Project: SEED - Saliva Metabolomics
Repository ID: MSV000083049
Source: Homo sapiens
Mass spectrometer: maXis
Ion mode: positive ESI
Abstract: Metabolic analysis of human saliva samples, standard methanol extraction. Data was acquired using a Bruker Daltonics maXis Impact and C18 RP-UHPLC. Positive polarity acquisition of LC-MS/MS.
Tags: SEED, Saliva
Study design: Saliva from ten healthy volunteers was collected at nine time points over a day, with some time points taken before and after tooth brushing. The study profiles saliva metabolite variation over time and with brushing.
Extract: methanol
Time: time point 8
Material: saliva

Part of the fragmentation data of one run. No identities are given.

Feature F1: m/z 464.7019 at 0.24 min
Product m/z:
112.8961 114.8936 180.9057 196.8777 198.8786 202.8865 212.8521 214.8501 218.8595 234.8333 276.8180 292.7948 336.7834 352.7557 354.7892 356.7886 370.7676 372.7613 392.7465
RA:
348 199 32 362 57 28 1000 227 41 39 43 29 124 47 95 22 43 21 25

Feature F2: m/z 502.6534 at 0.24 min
Product m/z:
112.8960 114.8936 116.8919 122.9245 196.8786 198.8790 212.8513 214.8496 216.8451 218.8599 234.8349 264.7546 272.8044 292.7922 308.7672 310.7644 320.8089 336.7830 352.7543 354.7939 356.7942 368.7229 370.7656 376.7699 466.6836
RA:
321 188 26 26 236 27 1000 193 28 23 73 21 21 40 46 26 25 134 45 92 21 24 57 27 21

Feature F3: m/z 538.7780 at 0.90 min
Product m/z:
70.0661 115.0869 126.0554 127.0870 128.0900 129.1026 147.0773 155.0820 156.0852 167.0819 195.1142 198.1252 209.0925 226.1196 227.1191 243.1452 244.1301 245.1328 252.1352 283.1410 323.1720 340.1621 357.1533 357.1888 372.2250 380.1949 409.1843 413.2152 413.7173 437.1793 437.2135 451.1949 454.2056 461.7406 462.2406 538.7761
RA:
206 49 79 974 82 220 117 1000 78 54 55 75 48 358 48 49 385 60 129 152 60 157 40 55 67 39 64 75 39 46 50 50 63 246 142 37

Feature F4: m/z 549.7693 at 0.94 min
Product m/z:
70.0657 126.0558 127.0872 128.0888 130.0502 147.0774 155.0818 156.0852 226.1216 227.1048 244.1292 245.1330 252.1343 266.1122 398.2010 424.2012 424.7054 462.2098 468.2234 472.7299 473.2355 476.2223 477.2377 493.2121 493.2385 494.2337 521.2559 541.2520 541.7561 549.7690
RA:
200 57 958 43 41 231 1000 70 41 83 577 87 133 62 55 104 50 42 39 176 76 71 68 42 40 40 71 46 42 493

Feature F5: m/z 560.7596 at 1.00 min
Product m/z:
70.0664 127.0866 155.0822 266.1121 358.1498 372.1433 380.6629 381.1541 427.1869 429.1709 436.1924 436.6894 439.2015 440.2277 445.1915 448.2052 462.2077 463.2068 471.2258 494.2180 496.7304 497.2287 535.2396 535.7415 538.2456 538.7543 549.2393 549.7402 552.2443 552.7462 557.2300 557.7487 558.2532 558.7530 559.2521 560.7601
RA:
50 182 95 53 39 42 105 82 37 42 120 74 34 94 35 74 230 81 30 41 130 82 35 30 143 77 52 52 117 59 37 235 149 102 65 1000

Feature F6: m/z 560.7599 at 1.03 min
Product m/z:
127.0869 155.0837 266.1141 315.1245 332.1228 380.6574 381.1540 381.6576 427.6782 428.1808 429.1797 430.1781 436.1907 436.6947 440.2225 445.7011 448.2027 462.2042 463.2105 494.2307 496.7284 497.2336 535.2339 538.2466 538.7527 541.2150 549.2446 549.7387 552.2488 552.7404 557.2329 557.7479 558.2471 558.7464 559.2352 560.7577
RA:
144 128 62 87 49 148 95 48 57 45 77 68 240 77 78 46 87 314 105 47 166 60 46 124 82 45 87 73 152 108 95 177 226 58 124 1000

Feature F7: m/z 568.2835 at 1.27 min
Product m/z:
70.0664 115.0852 127.0867 128.0916 155.0828 156.0833 198.1244 212.1353 226.1180 239.1137 240.1046 243.1110 244.1327 252.1343 269.1685 323.1693 336.1299 354.1765 380.1937 383.2050 385.1917 471.2504 480.2578 482.7364 483.2330 491.2502 491.7462 497.2319 508.2532 514.2775 539.7750 540.2734 552.2355 559.7643 565.2422 568.2859
RA:
218 97 1000 74 886 58 126 47 196 41 75 41 262 81 72 56 47 53 113 116 83 51 45 42 50 197 79 45 122 66 212 85 42 54 45 132

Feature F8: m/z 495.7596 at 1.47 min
Product m/z:
70.0667 115.0870 126.0552 127.0873 128.0908 147.0773 155.0821 156.0867 167.1198 197.1045 198.1244 213.1241 226.1178 227.1073 243.1085 244.1294 245.1350 252.1315 283.1400 341.1816 342.1809 357.1897 361.6809 370.1935 370.6978 380.1981 382.1840 383.2042 418.7263 419.2245 419.7253 437.2139 454.2420 455.2387 462.2064 479.2382
RA:
352 55 62 919 74 62 1000 69 39 39 70 39 150 52 42 304 59 113 82 93 42 42 36 98 57 38 48 37 134 55 45 40 58 36 48 147

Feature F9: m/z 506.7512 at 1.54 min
Product m/z:
70.0661 112.0884 126.0585 127.0867 128.0881 129.1006 130.0493 155.0823 199.0719 244.1348 252.1348 371.1877 381.1841 385.1948 385.6952 387.2367 388.2400 394.1992 394.6937 421.1914 433.7194 434.2053 442.7220 443.2255 443.7298 471.2316 474.2326 476.2266 477.2275 484.2409 484.7419 498.2350 498.7358 506.7489
RA:
98 55 22 300 27 29 28 221 26 45 30 43 31 55 57 37 24 32 41 31 49 34 225 214 55 44 30 29 49 81 52 100 47 1000

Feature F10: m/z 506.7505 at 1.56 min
Product m/z:
70.0658 127.0873 128.0913 147.0755 155.0816 156.0840 211.1030 244.1295 252.1385 371.1918 376.1793 380.1822 385.1914 390.6948 394.2020 413.2031 421.1992 429.7160 431.2000 433.7156 442.7223 443.2236 471.2315 476.2206 484.2416 484.7424 485.2464 497.7546 498.2379 498.7415 506.7503
RA:
104 389 28 96 249 47 20 112 40 61 23 30 87 32 42 30 46 23 29 37 299 103 59 49 86 26 43 22 92 57 1000

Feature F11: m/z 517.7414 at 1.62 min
Product m/z:
70.0670 127.0861 138.0546 155.0818 195.1122 254.1610 266.1119 270.1456 276.1461 315.1237 372.1616 372.6595 373.1568 375.1735 393.1795 396.1773 404.1548 423.2233 442.1935 444.6811 453.7179 454.2165 461.1857 471.2292 487.7208 497.2313 500.7111 506.2182 506.7236 509.2289 509.7304 510.2326 514.7341 515.2324 515.7302 517.7411
RA:
34 42 32 109 43 34 102 34 52 38 124 74 37 41 31 44 30 31 56 29 36 55 28 32 30 29 31 49 35 176 123 46 139 112 43 1000

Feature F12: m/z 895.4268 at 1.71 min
Product m/z:
127.0874 155.0827 244.1302 245.1319 252.1319 269.1614 323.1733 331.1623 380.1950 381.1939 411.1953 437.2137 454.2424 498.2304 508.2524 516.2388 541.2726 546.2176 548.2449 565.2728 566.2720 595.2839 617.2653 634.2941 635.2817 636.2839 652.3047 653.3074 654.3107 741.3521 742.3571 749.3589 838.4014 877.4214 878.4044 895.4271
RA:
50 74 123 19 18 31 26 36 54 17 18 29 25 23 25 23 22 20 31 102 38 15 21 46 56 23 204 87 22 73 25 17 19 19 33 1000

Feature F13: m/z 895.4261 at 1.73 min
Product m/z:
127.0866 155.0820 226.1176 244.1293 245.1327 252.1357 269.1629 323.1712 331.1605 380.1960 411.2045 437.2149 454.2362 498.2368 508.2507 516.2444 541.2802 547.2640 548.2464 565.2739 566.2769 617.2690 624.3056 634.2940 635.2838 652.3047 653.3064 654.3099 741.3536 742.3493 838.4086 839.4098 877.4133 878.4064 879.4196 895.4264
RA:
31 73 15 93 17 25 29 18 41 53 14 27 22 22 28 22 15 14 44 112 39 24 20 54 62 198 61 15 61 20 26 14 15 22 15 1000

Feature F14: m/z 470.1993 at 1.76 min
Product m/z:
70.0659 127.0871 155.0809 244.1280 266.1105 288.1182 302.1126 311.1157 314.1105 323.1232 332.1347 379.6516 380.1583 394.1609 403.1624 403.6646 406.1690 421.1588 429.6721 430.1799 435.6755 436.1643 436.6731 444.6793 445.1844 445.6808 447.6903 450.1676 458.6800 459.1822 459.6788 461.6874 467.1918 467.6936 468.1900 470.2009
RA:
391 556 381 197 152 792 161 152 211 215 336 252 204 282 811 416 195 218 194 238 169 237 172 635 335 306 143 157 500 405 224 160 555 417 252 1000

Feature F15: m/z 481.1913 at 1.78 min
Product m/z:
70.0648 127.0867 147.0778 155.0806 191.0441 226.1194 244.1310 270.0829 283.1436 288.0959 323.1029 353.1909 370.1505 374.1815 376.1265 383.1392 402.1637 406.1380 409.1664 421.1585 431.2001 435.1539 436.1783 441.1885 445.1893 457.1826 463.1767 463.6786 464.1819 466.1864 466.6825 467.1863 467.6806 473.1759 478.6745 481.1903
RA:
61 295 114 186 61 103 177 69 54 232 64 61 57 134 69 56 57 62 58 80 120 62 62 76 118 57 273 112 67 528 221 59 63 136 57 1000

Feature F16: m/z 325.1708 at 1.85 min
Product m/z:
70.0669 83.0585 84.0461 93.0467 110.0711 111.0742 116.0697 120.0813 122.0698 125.0729 128.0820 129.0668 138.0598 140.0859 167.0927 168.0773 168.1016 169.0618 176.1205 178.0600 185.1044 194.1277 195.0862 195.1148 211.1192 213.1232 234.1046 239.1138 254.1612 297.1379
RA:
75 83 289 139 1000 82 89 59 125 57 103 66 48 43 186 43 46 57 76 65 261 83 49 122 50 141 45 53 144 53

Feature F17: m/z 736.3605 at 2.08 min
Product m/z:
110.0718 167.0937 195.0873 197.1041 214.1309 241.0811 257.1253 258.1101 266.1278 275.1357 380.1730 412.1937 439.2431 468.2722 469.2100 496.2635 526.2359 585.3011 585.7989 586.2980 593.3154 599.2964 599.7993 600.3015 607.8109 608.3069 637.2720 663.3281 663.8282 664.3266 672.3300 727.3552 727.8464 728.3464 728.8474 736.3597
RA:
184 23 23 131 98 43 139 65 62 40 34 61 50 32 25 40 41 87 63 39 34 72 72 47 76 58 25 112 90 63 34 36 131 96 48 1000

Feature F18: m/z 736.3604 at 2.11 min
Product m/z:
110.0719 167.0927 195.0878 197.1036 214.1300 224.1151 226.1196 241.0824 252.1092 257.1255 258.1104 266.1245 275.1357 380.1689 412.1945 439.2386 496.2634 526.2373 576.7883 577.2918 585.3004 585.7987 586.3016 599.2985 599.7964 607.8121 608.3100 608.8090 663.3256 663.8243 664.3284 727.3552 727.8500 728.3479 728.8467 736.3597
RA:
192 29 30 136 117 26 30 42 31 122 90 47 73 39 78 54 77 46 26 36 107 53 39 113 95 109 82 33 122 112 41 35 133 127 72 1000

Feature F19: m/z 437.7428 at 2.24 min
Product m/z:
70.0658 71.0691 84.0816 98.0607 126.0556 127.0871 128.0903 129.1027 130.0504 130.1056 147.0770 155.0818 156.0850 167.1184 172.1090 186.1243 187.1266 195.1132 196.1122 224.1395 227.1035 244.1295 245.1327 252.1345 269.1608 283.1770 284.1802 293.1609 312.1795 312.6809 349.1872 360.7052 372.2241 380.2293 381.2321 429.2469
RA:
313 21 37 135 211 1000 82 452 49 36 184 847 70 89 40 348 38 136 33 24 57 717 88 121 26 573 100 27 65 23 28 29 51 519 115 31

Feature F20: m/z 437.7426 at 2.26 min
Product m/z:
70.0661 71.0693 84.0814 98.0607 126.0554 127.0871 128.0897 129.1026 130.0501 130.1055 147.0769 155.0819 156.0848 167.1184 172.1086 186.1243 187.1273 195.1133 196.1110 224.1391 227.1025 244.1296 245.1325 252.1349 269.1618 283.1769 284.1797 293.1618 311.1730 312.1793 349.1864 360.7057 372.2237 380.2292 381.2323 429.2462
RA:
334 22 41 137 201 1000 77 450 46 41 194 779 70 85 45 343 39 128 31 24 60 675 95 96 31 548 93 28 23 53 25 25 49 467 120 23

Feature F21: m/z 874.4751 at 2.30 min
Product m/z:
126.0552 127.0867 155.0820 156.0834 195.1099 224.1378 244.1290 252.1348 283.1765 341.1858 349.1867 350.1921 372.2213 380.2287 381.2320 446.2375 477.2828 478.2809 479.2890 485.2410 503.2587 526.2996 574.3317 623.3514 624.3520 631.3551 632.3553 633.3517 710.3451 720.4030 721.4080 722.4021 728.3943 817.4479 856.4727 874.4747
RA:
11 27 121 9 14 16 37 100 20 14 85 15 18 116 30 11 138 49 10 18 19 17 13 96 29 130 52 11 16 150 51 17 8 13 10 1000

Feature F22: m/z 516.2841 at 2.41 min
Product m/z:
70.0662 84.0443 110.0708 112.0894 126.0548 127.0869 128.0887 129.1017 138.0544 147.0782 155.0814 156.0857 172.1080 186.1232 187.1244 195.1128 212.1382 237.1332 244.1312 245.1125 246.1185 252.1328 254.1610 283.1778 284.1802 306.1935 309.1912 334.1897 351.2150 422.2497 439.2510 439.7494 488.2687 505.2854 506.2836 516.2836
RA:
257 33 61 40 104 1000 98 159 39 41 873 66 33 67 35 53 91 66 148 525 69 124 115 208 55 86 76 105 91 48 42 57 44 35 31 197

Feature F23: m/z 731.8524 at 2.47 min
Product m/z:
70.0669 115.0864 129.1025 147.0755 155.0822 157.0961 172.0737 198.1235 226.1179 227.1202 244.1280 245.1316 252.0998 266.1168 269.1236 283.1384 286.1504 340.1614 357.1887 372.2231 380.1535 397.1825 413.2142 420.1518 437.1755 454.2043 467.2269 582.2956 583.2952 600.3101 637.8079 638.2999 646.3197 646.8231 647.3232 731.8522
RA:
140 295 156 82 185 67 84 210 968 158 1000 185 77 83 86 426 99 99 84 108 161 82 141 81 202 109 121 237 75 184 101 126 934 475 306 311

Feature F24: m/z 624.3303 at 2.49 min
Product m/z:
70.0660 105.0665 126.0560 127.0867 129.1022 155.0815 181.0615 188.1021 199.0719 216.0975 244.1295 245.1133 246.1155 256.0922 273.1191 283.1754 309.1914 311.1357 393.9701 439.2440 439.7485 455.9862 475.9919 477.9877 487.7723 488.2712 516.2838 516.7838 540.0050 558.0156 622.0271 624.3272
RA:
28 95 22 73 21 65 25 20 28 124 26 242 36 23 73 36 23 24 20 33 21 22 20 40 58 40 54 37 106 36 1000 142

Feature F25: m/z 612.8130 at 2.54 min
Product m/z:
70.0657 110.0711 127.0866 128.0891 155.0815 156.0843 195.1132 198.1218 212.1403 213.1235 214.1261 226.1178 252.1344 254.1607 269.1602 323.1713 352.1941 363.1425 369.2240 380.1912 449.2493 464.2483 466.2755 467.2768 478.7401 508.2490 535.7741 536.2791 577.2834 584.3044 584.8040 603.3325 604.2996 604.8012 605.2781 612.8126
RA:
170 52 1000 87 762 81 64 58 52 341 40 127 144 175 94 55 60 42 61 95 44 41 413 121 44 66 89 57 50 119 115 55 95 60 108 782

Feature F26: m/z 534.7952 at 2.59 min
Product m/z:
70.0661 98.0607 126.0555 127.0871 128.0901 129.1027 147.0770 155.0820 156.0849 167.1183 186.1245 195.1133 196.1159 224.1397 244.1298 245.1328 252.1348 253.1374 283.1771 284.1803 312.1798 312.6810 349.1874 360.7057 361.2083 372.2246 380.2299 381.2325 409.2318 409.7335 457.7581 458.2596 477.2820 478.2843 526.2980 527.3011
RA:
144 108 248 698 56 122 63 1000 91 119 92 238 33 45 352 45 241 35 284 50 93 32 117 113 55 31 463 107 115 60 130 78 184 55 148 42

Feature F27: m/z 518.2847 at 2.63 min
Product m/z:
70.0668 84.0827 98.0620 115.0888 126.0565 127.0886 129.1041 147.0785 155.0835 167.1207 186.1264 195.1149 198.1269 226.1218 229.0967 243.1483 244.1324 245.1359 252.1377 266.1173 283.1440 283.1802 284.1830 312.1818 340.1664 351.6689 360.1822 366.2181 368.6954 372.2298 380.2334 381.2362 408.7077 414.2130 454.2451 477.2863
RA:
451 125 147 86 232 307 839 241 330 125 396 227 80 607 109 95 1000 117 98 111 360 718 119 104 141 92 156 120 85 80 710 162 96 82 92 141

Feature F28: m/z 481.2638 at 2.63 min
Product m/z:
70.0668 98.0620 126.0572 127.0885 128.0914 129.1040 147.0788 155.0837 156.0870 157.0992 167.0835 167.1207 185.0945 186.1265 195.0790 195.1154 197.0952 227.1052 229.1581 244.1322 245.1358 252.1376 264.1379 282.1486 283.1799 284.1834 293.1650 294.1486 311.1749 312.1833 321.1602 339.1692 372.2283 380.2340 381.2366 467.2678
RA:
241 45 101 1000 81 368 157 853 73 201 174 61 157 265 49 103 38 51 52 645 91 207 76 62 652 121 39 38 52 83 39 101 59 886 213 68

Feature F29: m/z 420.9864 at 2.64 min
Product m/z:
70.0668 98.0618 112.0891 115.0886 126.0568 127.0884 129.1043 147.0782 155.0840 167.1195 185.1059 186.1258 192.1164 194.1319 195.1151 196.1202 197.1057 198.1268 202.1209 212.1414 226.1234 227.1063 237.1362 244.1325 252.1372 254.1637 282.1593 283.1493 283.1815 284.1841 323.1772 324.1695 341.1884 351.2169 380.2342 398.2443
RA:
670 127 237 168 309 1000 285 132 521 181 428 218 60 133 495 55 63 79 62 65 101 74 168 373 102 354 96 82 331 76 66 81 302 54 291 143

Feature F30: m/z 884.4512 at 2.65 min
Product m/z:
70.0664 147.0785 155.0841 157.0993 185.0952 186.0968 227.1058 244.1323 245.1351 264.1376 282.1477 283.1807 339.1701 354.1823 355.1699 372.1914 380.2336 381.2350 467.2673 468.2681 600.2814 662.3666 692.3797 749.4002 754.3755 762.8868 763.3886 763.8911 792.4070 792.9086 793.4124 840.9367 875.9410 876.4398 876.9397 884.4502
RA:
31 161 35 283 185 26 39 1000 118 30 31 85 27 61 31 35 117 28 98 24 25 24 47 48 31 97 88 38 64 64 26 29 63 58 25 896

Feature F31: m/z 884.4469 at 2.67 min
Product m/z:
70.0666 147.0782 155.0832 157.0987 158.1006 185.0934 204.0880 216.1010 227.1053 244.1312 245.1335 252.1342 264.1369 282.1475 283.1800 339.1683 354.1790 355.1673 372.1898 380.2325 467.2641 692.3754 707.3670 749.3997 754.3735 762.8839 763.3889 763.8869 792.4048 792.9061 793.4105 840.9312 841.4356 875.9341 876.4374 884.4465
RA:
30 135 54 260 24 174 26 26 36 1000 107 29 28 32 48 31 57 32 32 108 111 37 34 44 24 92 73 33 59 42 31 42 38 40 36 660

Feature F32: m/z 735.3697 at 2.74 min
Product m/z:
70.0657 110.0713 126.0549 127.0864 128.0887 155.0811 167.1172 195.1126 213.1230 226.1181 252.1095 252.1333 254.1608 269.1591 323.1700 335.1456 380.1839 463.2030 466.2755 467.2744 577.2808 605.2739 606.2764 662.3422 662.6755 695.0269 702.3274 717.3739 727.0410 727.3776 727.7132 728.0458 731.3568 735.3698
RA:
263 297 196 1000 89 780 108 167 249 231 117 137 129 72 74 138 109 87 321 73 170 311 92 137 96 97 141 133 193 233 163 76 86 583

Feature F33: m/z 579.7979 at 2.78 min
Product m/z:
70.0650 84.0436 98.0591 110.0707 115.0852 126.0543 127.0857 128.0888 129.1012 155.0800 156.0834 167.1166 169.0592 186.0859 195.1113 198.1212 203.1016 213.1212 226.1164 244.1276 252.1324 266.1119 283.1363 283.1736 323.1674 341.1772 380.2211 403.2138 451.7400 478.7478 487.2581 487.7607 496.2583 500.2661 500.7631 551.2856
RA:
406 99 167 139 129 213 759 78 181 1000 108 124 205 243 188 271 85 92 510 193 272 142 236 78 82 214 113 137 102 77 343 232 88 166 102 79

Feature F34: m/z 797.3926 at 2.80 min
Product m/z:
70.0654 115.0851 126.0527 127.0850 129.1007 147.0750 155.0798 172.0690 195.1113 198.1212 226.1161 227.1179 244.1264 245.1278 252.1318 283.1370 283.1732 326.1778 354.1718 380.1540 380.2239 381.2264 437.1711 508.2065 525.2332 526.2372 622.3130 622.6515 622.9861 623.3364 679.3420 740.0377 740.3728 740.7057 741.0418 797.3929
RA:
225 236 213 435 199 172 605 144 187 203 809 130 1000 132 181 453 213 138 552 185 756 156 207 319 466 152 243 260 150 352 152 427 550 359 242 231

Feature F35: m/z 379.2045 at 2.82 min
Product m/z:
70.0642 84.0443 95.0589 110.0733 112.0863 113.0692 115.0871 120.0798 121.0834 127.0848 129.1010 130.0490 131.0485 138.0613 140.0811 152.0806 155.0801 158.0897 166.0863 168.0744 169.1052 172.1053 173.0920 175.1189 180.0740 197.1017 198.0842 214.1273 215.1127 232.1377 233.1415 263.1339 266.1126 305.1582 306.1651 379.2040
RA:
112 49 42 50 89 57 119 225 46 93 69 89 40 39 233 58 122 87 84 54 57 94 81 84 44 221 55 56 47 1000 115 48 61 176 41 298

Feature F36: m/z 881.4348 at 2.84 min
Product m/z:
126.0541 127.0855 147.0756 155.0795 226.1162 244.1254 258.1051 266.1115 275.1318 283.1378 308.1935 335.1671 363.1623 364.1648 380.1913 380.2249 389.1737 448.2509 476.2440 477.2489 493.2700 533.2653 550.2907 590.2897 599.3066 607.3116 696.3582 697.3625 698.3667 718.3435 735.3661 753.3784 863.4255 864.4193 865.4232 881.4354
RA:
51 59 58 91 51 86 45 207 50 156 73 109 174 47 46 50 111 157 206 69 98 149 75 45 100 71 630 204 60 64 66 49 278 202 68 1000

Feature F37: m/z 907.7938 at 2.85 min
Product m/z:
70.0654 126.0541 127.0864 129.1014 147.0756 155.0808 157.0964 185.0914 195.1125 226.1178 244.1276 245.1304 252.1334 283.1385 283.1750 360.7040 380.2267 381.2285 409.2292 457.7549 458.2552 467.2566 477.2782 526.2937 574.3275 598.8191 599.3206 623.3458 720.3964 721.3981 762.8749 763.3766 817.4500 818.4526 904.4379 907.7922
RA:
86 89 73 82 86 117 289 215 87 151 696 78 66 143 179 93 370 81 95 243 124 94 146 87 91 272 175 224 249 85 127 108 197 75 68 1000

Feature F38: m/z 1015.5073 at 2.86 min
Product m/z:
70.0643 126.0553 127.0862 138.0553 147.0759 155.0808 195.1125 204.0839 226.1177 244.1285 245.1296 252.1329 283.1400 283.1717 323.1678 349.1816 380.2250 381.2307 477.2423 477.2781 526.2927 574.3278 623.3461 671.3809 720.3967 816.3544 817.4465 833.3777 914.4980 937.9700 938.4741 938.9764 1006.4973 1006.9957 1013.5165 1015.5071
RA:
50 43 172 29 36 293 30 55 56 194 29 79 55 49 35 30 156 31 49 73 53 70 80 33 66 26 40 39 30 92 79 44 37 28 57 1000

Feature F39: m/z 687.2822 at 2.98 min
Product m/z:
86.0953 119.0471 133.0582 136.0731 137.0763 207.1083 213.0466 226.1146 230.0728 231.0564 233.0877 248.0827 249.0866 249.1546 250.1580 251.0975 252.1007 277.1487 278.1519 279.0916 280.0945 392.1734 393.1317 394.1172 395.1882 411.1417 412.1451 440.2083 441.2112 524.2224 555.2316 556.2340 687.2814
RA:
51 22 194 1000 99 25 31 24 43 90 53 297 31 850 134 162 27 619 109 335 60 57 69 56 24 330 76 73 22 36 92 32 119

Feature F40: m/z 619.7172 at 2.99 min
Product m/z:
70.0646 84.0434 86.0954 115.0838 141.0995 148.0574 155.0780 157.0943 169.0934 181.0572 195.1092 198.0838 198.1197 226.0781 226.1138 244.0890 244.1246 283.1351 294.1386 297.1502 301.1447 311.1649 328.1078 339.1589 341.1758 354.1710 356.1004 359.1120 391.1527 408.1804 412.1728 427.1732 444.1994 539.9927 542.2018 559.2236
RA:
500 405 734 311 429 315 229 349 358 464 201 259 258 643 1000 275 224 376 611 214 241 421 366 411 230 252 214 198 375 239 274 199 264 502 225 206
